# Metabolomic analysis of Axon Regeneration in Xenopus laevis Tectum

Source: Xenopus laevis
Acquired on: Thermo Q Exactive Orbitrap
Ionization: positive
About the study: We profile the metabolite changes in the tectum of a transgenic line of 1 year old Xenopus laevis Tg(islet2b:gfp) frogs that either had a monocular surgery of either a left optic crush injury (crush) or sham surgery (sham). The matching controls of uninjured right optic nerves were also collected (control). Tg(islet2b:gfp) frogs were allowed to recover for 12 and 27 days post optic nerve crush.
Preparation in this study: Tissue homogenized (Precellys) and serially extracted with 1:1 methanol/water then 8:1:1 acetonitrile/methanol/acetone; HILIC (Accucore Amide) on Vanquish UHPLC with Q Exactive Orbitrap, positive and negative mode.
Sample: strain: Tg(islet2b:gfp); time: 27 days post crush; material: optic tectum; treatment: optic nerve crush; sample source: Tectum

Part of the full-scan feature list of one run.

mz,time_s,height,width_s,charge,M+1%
196.2055,52,5.4e4,4,-,-
664.4614,52,5.3e4,4,1,51
526.3936,52,5.3e4,4,-,-
437.2346,52,5.2e4,4,-,-
635.4108,52,5.2e4,4,-,-
376.2581,52,5.1e4,4,-,-
444.3072,52,5.1e4,4,-,-
489.3382,52,5.1e4,4,-,-
342.3357,52,5.1e4,4,-,-
150.1274,52,5.1e4,4,-,-
387.0859,52,5.0e4,4,-,-
330.3145,52,5.0e4,5,-,-
251.1845,52,5.0e4,4,-,-
344.2269,52,4.9e4,4,-,-
707.4317,52,4.9e4,4,-,-
417.2600,52,4.9e4,4,-,-
747.4477,52,4.9e4,4,1,47
811.4789,53,1.4e5,4,1,44
855.5050,53,1.1e5,3,-,-
790.5501,53,7.4e4,4,-,-
834.5757,53,7.1e4,5,-,-
308.0266,53,6.6e4,6,-,-
182.1899,53,5.9e4,4,-,-
87.1002,56,1.2e5,5,-,-
83.0608,57,4.5e5,5,-,-
146.1172,57,3.9e5,5,-,-
473.2632,57,3.6e5,5,-,-
79.9902,57,3.5e5,5,-,-
393.2847,57,3.1e5,5,-,-
460.2678,57,2.9e5,4,1,27
206.0823,57,2.8e5,4,-,-
298.3096,57,2.7e5,5,1,26
432.2368,57,2.7e5,4,1,30
353.1442,57,2.7e5,5,1,31
479.3578,57,2.6e5,5,-,-
635.3749,57,2.2e5,5,-,-
658.4715,57,2.2e5,5,-,-
398.2402,57,2.1e5,5,1,17
132.1017,57,2.1e5,5,-,-
263.0881,57,2.0e5,5,1,23
421.3159,57,2.0e5,4,1,24
487.3590,57,1.9e5,5,-,-
527.3100,57,1.9e5,5,1,40
619.4009,57,1.9e5,4,1,29
437.1921,57,1.9e5,5,1,19
102.1279,57,1.8e5,5,-,-
434.3112,57,1.8e5,4,-,-
614.4456,57,1.7e5,5,-,-
443.3330,57,1.7e5,4,1,25
304.2989,57,1.6e5,5,1,26
721.5045,57,1.5e5,4,1,41
488.3569,57,1.5e5,4,1,28
337.1453,57,1.4e5,4,-,-
300.3252,57,1.4e5,5,1,17
473.3434,57,1.4e5,4,-,-
415.3016,57,1.4e5,5,-,-
282.3147,57,1.3e5,5,-,-
97.0763,57,1.3e5,5,-,-
459.3277,57,1.3e5,5,1,31
591.3487,57,1.3e5,5,-,-
118.1226,57,1.2e5,5,-,-
575.3748,57,1.2e5,5,1,28
95.0607,57,1.1e5,5,-,-
100.1123,57,1.1e5,5,-,-
179.0633,57,1.1e5,4,-,-
570.4195,57,1.1e5,5,1,40
531.3851,57,1.1e5,5,-,-
401.2861,57,1.1e5,4,-,-
256.2991,57,1.1e5,5,-,-
483.1640,57,1.1e5,4,-,-
414.2140,57,1.0e5,5,1,31
641.3644,57,1.0e5,5,-,-
203.1749,57,1.0e5,4,-,-
141.1019,57,1.0e5,4,-,-
445.3122,57,9.9e4,4,-,-
597.3382,57,9.8e4,5,1,26
482.4037,57,9.8e4,4,1,25
277.1132,57,9.6e4,5,-,-
299.1203,57,9.6e4,5,1,33
516.2941,57,9.6e4,5,-,-
547.3591,57,9.5e4,5,1,32
399.3069,57,9.5e4,4,-,-
399.2495,57,9.5e4,5,-,-
461.3472,57,9.1e4,4,-,-
867.5227,57,8.9e4,4,1,52
429.3174,57,8.9e4,5,-,-
477.3422,57,8.8e4,5,-,-
795.4837,57,8.8e4,5,-,-
207.0747,57,8.6e4,4,-,-
438.3777,57,8.6e4,4,-,-
686.5027,57,8.3e4,5,-,-
685.3903,57,8.3e4,5,1,51
703.4220,57,8.2e4,5,1,47
503.3330,57,8.1e4,5,-,-
531.3487,57,8.1e4,5,1,34
747.4479,57,8.1e4,4,-,-
730.5289,57,8.0e4,4,-,-
196.2054,57,7.9e4,4,-,-
517.3695,57,7.9e4,5,-,-
537.3381,57,7.8e4,4,-,-
691.4583,57,7.7e4,4,-,-
591.3851,57,7.6e4,4,-,-
116.1070,57,7.6e4,5,-,-
680.4044,57,7.5e4,5,-,-
575.4109,57,7.3e4,4,1,59
468.3880,57,7.3e4,4,-,-
141.1383,57,7.3e4,4,-,-
305.1561,57,7.3e4,5,-,-
503.3537,57,7.3e4,5,-,-
547.3798,57,7.2e4,4,-,-
119.1179,57,7.2e4,5,-,-
454.1693,57,7.0e4,5,-,-
454.3725,57,6.9e4,5,-,-
475.3019,57,6.9e4,4,-,-
123.0790,57,6.7e4,5,-,-
81.0452,57,6.7e4,5,-,-
835.4995,57,6.7e4,4,-,-
424.3620,57,6.5e4,4,-,-
708.5093,57,6.3e4,4,-,-
106.0458,57,6.1e4,5,-,-
182.1898,57,6.1e4,4,-,-
763.4223,57,6.1e4,4,-,-
312.2887,57,6.0e4,4,-,-
394.3516,57,6.0e4,5,-,-
519.3132,57,5.9e4,5,-,-
563.3540,57,5.8e4,5,-,-
106.0864,57,5.8e4,4,-,-
487.3227,57,5.8e4,5,-,-
620.4338,57,5.8e4,4,-,-
647.4321,57,5.8e4,5,-,-
219.0944,57,5.7e4,4,-,-
663.4062,57,5.7e4,5,1,40
603.4060,57,5.7e4,4,-,-
581.3640,57,5.7e4,5,-,-
774.5550,57,5.7e4,5,-,-
729.4166,57,5.6e4,5,-,-
308.2422,57,5.6e4,4,-,-
182.1284,57,5.6e4,4,-,-
493.3121,57,5.5e4,4,-,-
365.1562,57,5.4e4,5,-,-
385.2912,57,5.4e4,4,-,-
327.0721,57,5.4e4,4,-,-
371.2756,57,5.3e4,5,-,-
809.4806,57,5.2e4,4,1,57
349.1821,57,5.2e4,4,-,-
366.3203,57,5.1e4,4,-,-
775.5514,57,5.1e4,4,1,75
719.3957,57,5.1e4,4,-,-
410.3464,57,5.1e4,5,-,-
391.1922,57,5.0e4,5,-,-
547.3228,57,4.9e4,5,-,-
679.4009,62,4.6e5,4,1,34
393.2847,62,4.5e5,5,1,24
263.0881,62,4.5e5,5,1,21
453.1660,62,4.4e5,6,1,29
767.4531,62,4.3e5,5,1,41
206.0822,62,4.1e5,5,-,-
398.2402,62,3.9e5,5,1,20
635.3748,62,3.8e5,4,1,31
132.1017,62,3.6e5,9,-,-
479.3577,62,3.6e5,4,1,27
473.2632,62,3.5e5,4,1,31
144.9818,62,3.4e5,8,-,-
811.4790,62,3.3e5,5,1,37
282.3146,62,3.2e5,4,1,17
432.2368,62,3.0e5,5,1,28
437.1921,62,2.8e5,4,1,22
527.3100,62,2.7e5,4,1,33
443.3329,62,2.7e5,5,1,24
460.2678,62,2.6e5,4,1,26
658.4716,62,2.6e5,4,1,41
707.4530,62,2.5e5,4,1,45
487.3590,62,2.4e5,4,-,-
337.1453,62,2.3e5,4,-,-
619.4008,62,2.2e5,4,1,26
300.3251,62,2.2e5,4,1,20
277.1132,62,2.2e5,5,1,22
663.4269,62,2.1e5,4,1,35
855.5053,62,2.1e5,4,1,46
591.3487,62,2.1e5,4,1,34
273.1664,62,2.1e5,9,1,13
415.3017,62,2.1e5,5,1,19
434.3112,62,2.1e5,4,1,23
414.2140,62,2.0e5,5,1,24
614.4456,62,2.0e5,4,1,25
459.3277,62,2.0e5,4,1,30
547.3589,62,1.9e5,3,1,28
751.4788,62,1.8e5,4,1,36
421.3160,62,1.8e5,5,1,25
518.3096,62,1.8e5,4,1,32
641.3642,62,1.7e5,5,1,32
707.4320,62,1.7e5,4,1,33
795.4840,62,1.7e5,4,1,42
207.0746,62,1.7e5,4,-,-
597.3381,62,1.7e5,5,1,32
429.3174,62,1.7e5,5,1,16
483.1639,62,1.7e5,4,-,-
519.3278,62,1.6e5,4,1,37
553.3120,62,1.6e5,4,-,-
116.1070,62,1.5e5,5,-,-
473.3435,62,1.5e5,5,-,-
488.3570,62,1.5e5,4,1,39
575.3748,62,1.5e5,4,1,31
179.0633,62,1.5e5,5,-,-
503.3330,62,1.5e5,5,-,-
299.1203,62,1.5e5,4,-,-
141.1383,62,1.4e5,4,-,-
591.3851,62,1.4e5,5,1,33
795.5051,62,1.4e5,8,1,43
399.3069,62,1.4e5,5,1,19
807.4481,62,1.4e5,5,1,36
751.4581,62,1.4e5,4,1,43
119.1179,62,1.4e5,5,-,-
477.3421,62,1.4e5,4,-,-
445.3121,62,1.3e5,5,1,21
399.2495,62,1.3e5,5,1,19
401.2862,62,1.3e5,5,1,25
173.1069,62,1.3e5,5,-,-
516.2939,62,1.3e5,4,1,31
685.3904,62,1.2e5,4,1,43
791.4736,62,1.2e5,3,1,45
851.4739,62,1.2e5,5,1,42
531.3851,62,1.2e5,5,-,-
563.3540,62,1.2e5,5,1,47
526.4297,62,1.2e5,5,1,33
475.3018,62,1.2e5,5,1,42
482.4037,62,1.2e5,5,1,23
533.3434,62,1.2e5,4,-,-
703.5012,62,1.2e5,5,-,-
503.3538,62,1.2e5,4,-,-
449.3472,62,1.1e5,5,1,30
438.3776,62,1.1e5,4,-,-
459.3067,62,1.1e5,4,1,25
570.4195,62,1.1e5,5,-,-
505.3120,62,1.1e5,4,-,-
703.4219,62,1.1e5,4,1,36
517.3695,62,1.1e5,4,1,25
721.5046,62,1.1e5,4,-,-
342.1007,62,1.1e5,5,-,-
296.2939,62,1.1e5,5,-,-
663.4060,62,1.1e5,4,1,35
153.1383,62,1.1e5,8,-,-
635.4110,62,1.1e5,5,1,31
365.1562,62,1.1e5,5,-,-
498.3984,62,1.1e5,4,1,28
786.5185,62,1.1e5,3,-,-
547.3227,62,1.1e5,5,-,-
531.3488,62,1.0e5,4,-,-
132.0030,62,9.9e4,9,-,-
394.3515,62,9.9e4,5,-,-
410.3464,62,9.8e4,4,-,-
763.4217,62,9.8e4,4,1,42
575.4111,62,9.8e4,5,-,-
409.1822,62,9.6e4,5,-,-
549.3383,62,9.6e4,4,1,31
680.4782,62,9.5e4,3,1,48
747.4476,62,9.3e4,5,1,44
607.3798,62,9.2e4,3,-,-
182.1284,62,9.2e4,4,-,-
461.2859,62,9.1e4,4,-,-
140.0679,62,9.0e4,8,-,-
895.4999,62,9.0e4,5,1,48
512.4142,62,8.9e4,4,-,-
461.3470,62,8.9e4,5,-,-
719.3954,62,8.8e4,4,-,-
454.3724,62,8.8e4,5,-,-
371.2756,62,8.7e4,5,-,-
279.0831,62,8.7e4,4,-,-
493.3121,62,8.7e4,8,-,-
839.5097,62,8.7e4,4,-,-
489.3174,62,8.6e4,5,-,-
226.9509,62,8.6e4,9,-,-
312.2887,62,8.6e4,5,-,-
453.2082,62,8.6e4,5,-,-
867.5226,62,8.5e4,4,1,47
547.3799,62,8.1e4,5,-,-
537.3383,62,7.8e4,4,1,32
391.1922,62,7.8e4,8,-,-
127.1228,62,7.7e4,5,-,-
489.3382,62,7.7e4,4,-,-
729.4165,62,7.7e4,5,-,-
619.3807,62,7.7e4,4,-,-
835.4998,62,7.6e4,4,1,52
421.2312,62,7.6e4,4,-,-
468.3881,62,7.5e4,5,-,-
484.3828,62,7.5e4,4,-,-
366.3203,62,7.4e4,4,-,-
431.2757,62,7.4e4,4,-,-
742.4922,62,7.3e4,4,-,-
659.3957,62,7.3e4,4,-,-
156.0417,62,7.3e4,9,-,-
385.2912,62,7.3e4,9,-,-
691.4583,62,7.2e4,4,1,37
533.3642,62,7.1e4,4,-,-
839.5309,62,7.1e4,4,1,54
542.4246,62,7.1e4,4,1,39
268.2110,62,7.0e4,4,-,-
440.3568,62,6.9e4,4,-,-
561.3956,62,6.9e4,5,-,-
735.4839,62,6.9e4,4,1,41
251.1845,62,6.7e4,4,-,-
879.5258,62,6.7e4,4,1,45
874.5709,62,6.7e4,8,-,-
424.3618,62,6.7e4,5,-,-
779.4890,62,6.6e4,4,-,-
581.3643,62,6.5e4,4,-,-
509.2862,62,6.5e4,8,-,-
396.3309,62,6.4e4,4,-,-
625.3901,62,6.4e4,4,-,-
593.3645,62,6.4e4,4,-,-
380.3357,62,6.3e4,4,-,-
487.3228,62,6.3e4,4,-,-
169.1331,62,6.3e4,4,-,-
155.1441,62,6.2e4,9,-,-
122.0963,62,6.2e4,4,-,-
445.2913,62,6.2e4,5,-,-
239.1235,62,6.1e4,6,-,-
528.4090,62,6.1e4,4,-,-
818.5811,62,6.1e4,4,-,-
121.0161,62,6.0e4,6,-,-
679.4369,62,5.9e4,4,-,-
642.4767,62,5.8e4,4,-,-
735.4633,62,5.8e4,4,-,-
779.5102,62,5.6e4,9,-,-
327.0722,62,5.5e4,4,-,-
160.1328,62,5.5e4,9,-,-
331.2081,62,5.5e4,9,-,-
301.0745,62,5.4e4,7,-,-
526.3933,62,5.4e4,4,-,-
457.2758,62,5.4e4,5,-,-
357.2600,62,5.4e4,5,-,-
651.4060,62,5.3e4,5,-,-
927.5616,62,5.2e4,3,-,-
708.5091,62,5.2e4,5,-,-
669.4163,62,5.1e4,4,-,-
619.4370,62,5.1e4,5,-,-
415.2808,62,5.1e4,5,-,-
437.2343,62,4.9e4,5,-,-
102.1279,64,1.7e5,4,-,-
570.4559,64,8.3e4,4,1,35
75.1003,64,7.5e4,4,-,-
231.1267,68,5.9e4,8,-,-
97.0763,73,3.2e5,4,-,-
95.0607,73,2.4e5,4,-,-
87.1002,73,1.9e5,4,-,-
100.1123,73,1.5e5,6,-,-
81.0452,73,1.5e5,4,-,-
104.1087,73,1.5e5,6,-,-
75.1003,73,1.4e5,4,-,-
104.1090,73,1.4e5,5,-,-
103.0949,73,1.4e5,6,-,-
104.1055,73,1.4e5,7,-,-
123.0791,73,1.3e5,4,-,-
102.1279,73,1.3e5,6,-,-
85.0765,73,1.1e5,4,-,-
94.0654,73,7.6e4,9,-,-
81.9883,73,6.9e4,4,-,-
106.0864,73,5.5e4,4,-,-
144.9818,76,4.6e5,4,-,-
679.4010,76,4.5e5,4,1,35
527.3102,76,4.5e5,4,1,26
300.2008,76,4.5e5,4,1,15
282.3147,76,4.4e5,4,1,16
658.4716,76,4.3e5,4,1,31
273.1664,76,4.2e5,4,1,14
635.3750,76,4.1e5,4,1,27
460.2679,76,3.9e5,4,1,35
393.2847,76,3.9e5,4,1,29
811.4795,76,3.8e5,4,1,50
746.5234,76,3.7e5,4,1,47
118.0862,76,3.6e5,4,-,-
300.3252,76,3.5e5,4,1,16
790.5501,76,3.5e5,4,1,55
321.1300,76,3.5e5,4,1,14
212.1487,76,3.4e5,4,-,-
855.5054,76,3.4e5,4,1,37
614.4458,76,3.3e5,4,1,35
125.1072,76,3.3e5,4,-,-
453.1661,76,3.3e5,4,1,25
473.2633,76,3.3e5,4,1,43
277.1132,76,3.1e5,4,1,24
118.1226,76,3.1e5,4,-,-
256.2991,76,3.1e5,4,-,-
365.1561,76,3.0e5,4,-,-
358.2265,76,3.0e5,7,1,22
488.3572,76,2.9e5,4,1,33
421.3160,76,2.8e5,4,1,28
483.1641,76,2.8e5,4,1,26
168.1127,76,2.8e5,4,-,-
388.3926,76,2.8e5,4,1,35
349.1822,76,2.8e5,4,-,-
123.0552,76,2.8e5,4,-,-
479.3579,76,2.7e5,4,1,35
203.1750,76,2.7e5,4,-,-
663.4270,76,2.6e5,4,-,-
180.0586,76,2.6e5,5,-,-
398.2404,76,2.6e5,4,1,25
834.5761,76,2.6e5,4,1,48
641.3644,76,2.6e5,4,1,35
707.4528,76,2.6e5,4,1,34
